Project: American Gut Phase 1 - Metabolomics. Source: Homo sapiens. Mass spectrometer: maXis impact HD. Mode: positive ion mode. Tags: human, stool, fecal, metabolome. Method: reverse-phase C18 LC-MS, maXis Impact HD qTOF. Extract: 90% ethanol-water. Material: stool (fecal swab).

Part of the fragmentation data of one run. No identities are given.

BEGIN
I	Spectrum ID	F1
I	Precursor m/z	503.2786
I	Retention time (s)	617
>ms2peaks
179.0113 (0.08)
231.2066 (0.04)
256.0402 (0.07)
277.1253 (0.06)
297.1584 (0.05)
299.0290 (0.06)
332.3403 (0.06)
335.2235 (0.10)
399.2350 (0.10)
415.2302 (0.05)
436.9745 (0.08)
437.2059 (0.09)
437.2397 (0.07)
457.2803 (0.19)
458.2691 (0.04)
475.2919 (0.12)
500.9891 (0.05)
501.1915 (0.05)
501.3387 (0.24)
503.2818 (1.00)
END

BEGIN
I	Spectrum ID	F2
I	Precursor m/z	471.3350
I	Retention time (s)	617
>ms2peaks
105.0692 (0.05)
177.0663 (0.05)
219.0946 (0.03)
229.2108 (0.03)
336.9873 (0.06)
375.1092 (0.05)
425.3180 (0.05)
453.2992 (0.04)
468.5459 (0.07)
469.2494 (0.04)
469.3163 (0.06)
469.4228 (0.03)
469.5411 (0.05)
471.3311 (1.00)
END

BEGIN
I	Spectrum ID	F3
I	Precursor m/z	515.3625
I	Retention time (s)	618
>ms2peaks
84.0443 (0.05)
98.9908 (0.06)
140.0683 (0.06)
171.1400 (0.04)
175.9600 (0.05)
196.1124 (0.03)
256.2615 (0.05)
283.2581 (0.04)
377.0187 (0.05)
414.2520 (0.05)
429.1677 (0.04)
446.2413 (0.04)
461.2151 (0.04)
471.3819 (0.03)
473.2818 (0.03)
495.3716 (0.05)
512.5087 (0.09)
513.3328 (0.03)
513.3889 (0.06)
513.4858 (0.05)
513.5319 (0.03)
515.3583 (1.00)
END

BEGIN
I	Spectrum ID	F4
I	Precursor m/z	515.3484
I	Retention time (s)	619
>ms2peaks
107.9564 (0.05)
229.2131 (0.04)
237.1394 (0.08)
245.7955 (0.03)
277.7544 (0.06)
278.8164 (0.04)
299.7328 (0.09)
306.0071 (0.07)
374.9943 (0.04)
422.4731 (0.05)
427.7941 (0.05)
469.3289 (0.05)
470.3210 (0.04)
512.2969 (0.04)
512.4376 (0.03)
513.2956 (0.03)
513.3438 (0.08)
513.4609 (0.03)
513.4965 (0.05)
515.3517 (1.00)
END

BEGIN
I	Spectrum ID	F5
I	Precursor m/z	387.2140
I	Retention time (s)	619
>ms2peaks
80.9479 (0.25)
84.0528 (0.32)
122.0970 (0.25)
131.8927 (0.19)
236.9286 (0.17)
239.2350 (0.26)
250.9684 (0.17)
283.1673 (0.27)
341.1971 (0.82)
342.1817 (0.18)
346.9873 (0.17)
385.2643 (1.00)
END

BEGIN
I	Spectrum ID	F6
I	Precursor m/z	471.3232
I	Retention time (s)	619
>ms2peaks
80.9490 (0.04)
87.0480 (0.07)
169.0875 (0.03)
171.1238 (0.04)
205.1111 (0.03)
260.0868 (0.05)
320.1873 (0.08)
354.1496 (0.05)
386.9709 (0.04)
408.2232 (0.04)
468.2477 (0.07)
468.3187 (0.05)
468.4267 (0.04)
468.5414 (0.08)
469.2525 (0.12)
469.3005 (0.04)
471.3271 (1.00)
END

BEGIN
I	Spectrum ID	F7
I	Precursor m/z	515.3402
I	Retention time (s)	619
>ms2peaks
87.0432 (0.48)
101.0692 (0.64)
142.9357 (0.59)
149.0232 (0.70)
228.1569 (0.55)
244.9931 (0.52)
292.1908 (0.64)
309.1754 (0.52)
349.1833 (0.61)
350.2203 (0.80)
379.0124 (1.00)
381.2414 (0.61)
388.1865 (0.52)
425.3328 (0.75)
447.0324 (0.39)
455.1901 (0.48)
469.3156 (0.55)
512.7303 (0.41)
513.4227 (0.45)
513.4865 (0.36)
END

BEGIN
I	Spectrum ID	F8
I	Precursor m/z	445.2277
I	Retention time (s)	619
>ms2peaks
80.9468 (0.09)
103.0357 (0.11)
107.9638 (0.13)
189.0853 (0.11)
233.0768 (0.09)
243.9236 (0.09)
296.8503 (0.07)
325.2612 (0.18)
341.1149 (0.08)
341.1817 (0.07)
353.2268 (0.08)
381.2101 (0.14)
399.2344 (0.40)
400.2354 (0.10)
402.9523 (0.09)
421.3628 (0.08)
425.1490 (0.17)
442.3319 (0.13)
443.3011 (1.00)
END

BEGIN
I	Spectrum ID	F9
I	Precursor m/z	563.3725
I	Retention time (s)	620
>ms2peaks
80.9494 (0.04)
84.0428 (0.04)
90.9741 (0.04)
101.0705 (0.04)
184.8889 (0.05)
238.1208 (0.05)
310.3134 (0.07)
311.3134 (0.09)
327.3085 (0.06)
384.8514 (0.04)
440.8222 (0.04)
515.3171 (0.08)
516.3384 (0.06)
517.3480 (0.04)
559.8824 (0.06)
560.3389 (0.08)
560.3822 (0.10)
560.5297 (0.18)
560.8392 (0.05)
561.3246 (1.00)
561.3859 (0.21)
561.5153 (0.05)
END

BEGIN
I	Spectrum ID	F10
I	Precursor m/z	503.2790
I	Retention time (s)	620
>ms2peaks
166.0768 (0.05)
168.0753 (0.03)
169.9575 (0.03)
225.1092 (0.02)
269.9368 (0.03)
281.1169 (0.03)
357.1963 (0.03)
387.2855 (0.04)
412.1234 (0.04)
457.2773 (0.11)
461.9879 (0.03)
485.3465 (0.04)
501.0682 (0.03)
501.3224 (0.03)
501.3775 (0.04)
503.2808 (1.00)
END

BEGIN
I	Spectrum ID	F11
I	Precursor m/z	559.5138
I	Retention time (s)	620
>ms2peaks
87.0468 (0.10)
88.0459 (0.11)
140.0495 (0.09)
161.0853 (0.09)
180.1095 (0.10)
203.1383 (0.11)
245.1535 (0.08)
256.9395 (0.12)
262.1724 (0.07)
279.1819 (0.08)
287.0075 (0.10)
299.1462 (0.06)
364.1466 (0.08)
371.1681 (0.09)
371.2182 (0.07)
469.3153 (0.06)
503.2892 (0.07)
515.3199 (0.07)
556.3535 (0.07)
556.3858 (0.07)
557.4392 (0.13)
559.5164 (1.00)
END

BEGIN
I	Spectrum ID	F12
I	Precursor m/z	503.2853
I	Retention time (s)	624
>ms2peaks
147.0881 (0.06)
237.0295 (0.07)
247.2043 (0.08)
302.9953 (0.04)
317.2964 (0.06)
368.9866 (0.06)
403.0023 (0.06)
429.2899 (0.04)
437.2050 (0.05)
438.1917 (0.03)
457.2769 (0.22)
457.4737 (0.04)
458.2794 (0.11)
501.1269 (0.04)
501.1777 (0.07)
501.2234 (0.04)
501.2966 (0.08)
501.3573 (0.12)
501.5418 (0.05)
503.2810 (1.00)
END

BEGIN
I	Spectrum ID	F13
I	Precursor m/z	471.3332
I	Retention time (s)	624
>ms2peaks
134.9771 (0.05)
145.0946 (0.07)
227.7757 (0.07)
233.9416 (0.06)
267.1790 (0.06)
304.9756 (0.08)
351.1908 (0.07)
352.9503 (0.04)
354.9788 (0.07)
400.9866 (0.14)
407.0139 (0.07)
410.2107 (0.07)
424.3555 (0.04)
464.8203 (0.05)
468.2784 (0.08)
468.3254 (0.05)
469.2404 (0.07)
469.3292 (0.09)
471.3299 (1.00)
END

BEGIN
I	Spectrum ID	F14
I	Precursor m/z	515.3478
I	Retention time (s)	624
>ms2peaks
90.9754 (0.38)
190.9076 (0.58)
199.1313 (0.46)
243.1141 (0.40)
327.2062 (0.34)
329.1754 (0.38)
386.9896 (0.86)
408.9937 (0.42)
427.2599 (0.32)
451.3219 (0.38)
469.3058 (0.88)
471.3120 (0.56)
475.8347 (0.32)
501.5150 (0.60)
512.4047 (0.36)
512.5101 (0.34)
513.3660 (0.44)
513.4186 (0.56)
513.5026 (1.00)
END

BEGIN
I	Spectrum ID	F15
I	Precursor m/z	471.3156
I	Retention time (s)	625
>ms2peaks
161.1306 (0.59)
311.1236 (0.62)
329.0413 (0.59)
427.2693 (0.51)
428.2976 (0.57)
468.5356 (0.59)
469.2004 (1.00)
469.3494 (0.57)
END

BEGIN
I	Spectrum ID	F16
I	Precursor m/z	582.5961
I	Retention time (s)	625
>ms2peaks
89.0589 (0.06)
115.1039 (0.06)
117.0932 (0.09)
178.1126 (0.07)
206.1408 (0.07)
224.9401 (0.07)
245.9480 (0.07)
281.2934 (0.29)
282.2783 (0.91)
283.2825 (0.35)
299.3079 (0.39)
300.3093 (0.13)
364.9670 (0.08)
399.7709 (0.08)
415.0975 (0.07)
534.5344 (0.06)
537.5342 (1.00)
538.4864 (0.07)
538.5400 (0.54)
580.2189 (0.11)
580.4712 (0.08)
580.5141 (0.07)
END

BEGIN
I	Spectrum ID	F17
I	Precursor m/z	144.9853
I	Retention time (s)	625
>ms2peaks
121.9300 (0.02)
121.9665 (1.00)
122.9768 (0.02)
123.9618 (0.02)
131.9602 (0.13)
END

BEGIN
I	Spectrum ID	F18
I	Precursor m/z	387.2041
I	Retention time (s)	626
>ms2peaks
85.0266 (0.05)
133.0869 (0.07)
162.9971 (0.05)
199.1863 (0.05)
206.1284 (0.04)
218.9958 (0.05)
278.1408 (0.05)
283.1517 (0.03)
317.1436 (0.03)
341.1898 (0.12)
342.0034 (0.08)
385.2128 (0.12)
385.2572 (0.49)
385.3019 (0.09)
387.2008 (1.00)
END

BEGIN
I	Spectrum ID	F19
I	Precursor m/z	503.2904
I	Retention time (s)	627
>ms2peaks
137.0389 (0.21)
198.0186 (0.25)
250.1040 (0.20)
252.9551 (0.21)
295.1871 (0.25)
344.1836 (0.20)
399.2375 (0.20)
400.2491 (0.20)
435.2343 (0.25)
437.1733 (0.21)
437.2339 (0.16)
455.2724 (0.24)
457.2841 (1.00)
461.0481 (0.16)
466.2588 (0.22)
501.1506 (0.47)
501.3027 (0.27)
501.3528 (0.61)
501.7617 (0.24)
END

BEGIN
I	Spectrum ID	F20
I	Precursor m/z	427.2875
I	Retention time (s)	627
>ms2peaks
159.0666 (0.56)
160.9843 (0.91)
211.1397 (0.84)
229.2152 (1.00)
249.1026 (0.78)
259.1212 (0.59)
303.1925 (0.59)
424.3987 (0.56)
425.1989 (0.78)
425.2833 (0.56)
425.4019 (0.72)
END

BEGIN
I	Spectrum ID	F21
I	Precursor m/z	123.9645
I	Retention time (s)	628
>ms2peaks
83.0634 (0.17)
123.9642 (1.00)
END

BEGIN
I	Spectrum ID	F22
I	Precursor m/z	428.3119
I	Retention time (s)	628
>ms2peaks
80.9484 (0.36)
90.9750 (1.00)
107.9672 (0.52)
117.0908 (0.45)
123.9425 (0.70)
131.0416 (0.98)
138.0528 (0.70)
257.9752 (0.84)
262.0779 (0.41)
273.1161 (0.55)
282.9779 (0.52)
327.0579 (0.64)
368.1411 (0.55)
426.3582 (0.45)
END

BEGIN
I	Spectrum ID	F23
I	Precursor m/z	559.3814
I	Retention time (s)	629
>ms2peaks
295.0962 (0.07)
323.0262 (0.09)
394.1683 (0.06)
458.2881 (0.06)
490.3634 (0.07)
515.3307 (0.11)
516.1846 (0.05)
559.3854 (1.00)
END

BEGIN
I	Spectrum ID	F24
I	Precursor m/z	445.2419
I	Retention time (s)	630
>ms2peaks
125.0190 (0.05)
154.0610 (0.05)
191.1455 (0.03)
247.0631 (0.03)
278.0753 (0.02)
311.3001 (0.03)
341.1923 (0.04)
360.0262 (0.04)
365.2397 (0.05)
399.2390 (0.17)
400.2380 (0.03)
401.0021 (0.03)
442.3615 (0.04)
443.2904 (0.08)
443.3297 (0.19)
445.2416 (1.00)
END

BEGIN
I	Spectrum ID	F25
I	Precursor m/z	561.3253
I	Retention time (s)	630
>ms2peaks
163.0737 (0.01)
272.9850 (0.01)
282.2829 (0.01)
310.3099 (0.02)
391.0497 (0.01)
515.3231 (0.02)
558.3821 (0.02)
559.3855 (0.10)
559.5189 (1.00)
561.3306 (0.15)
END

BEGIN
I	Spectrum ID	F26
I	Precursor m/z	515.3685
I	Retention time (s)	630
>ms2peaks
109.1000 (0.62)
159.0755 (0.50)
162.9999 (0.76)
208.9218 (0.82)
291.2923 (0.65)
304.9825 (0.74)
310.9466 (1.00)
388.9798 (0.50)
436.2220 (0.53)
455.3542 (0.79)
469.3034 (0.74)
471.3287 (0.62)
475.2441 (0.68)
479.3273 (0.47)
481.2616 (0.62)
512.0047 (0.59)
513.0331 (0.71)
513.1989 (0.62)
END
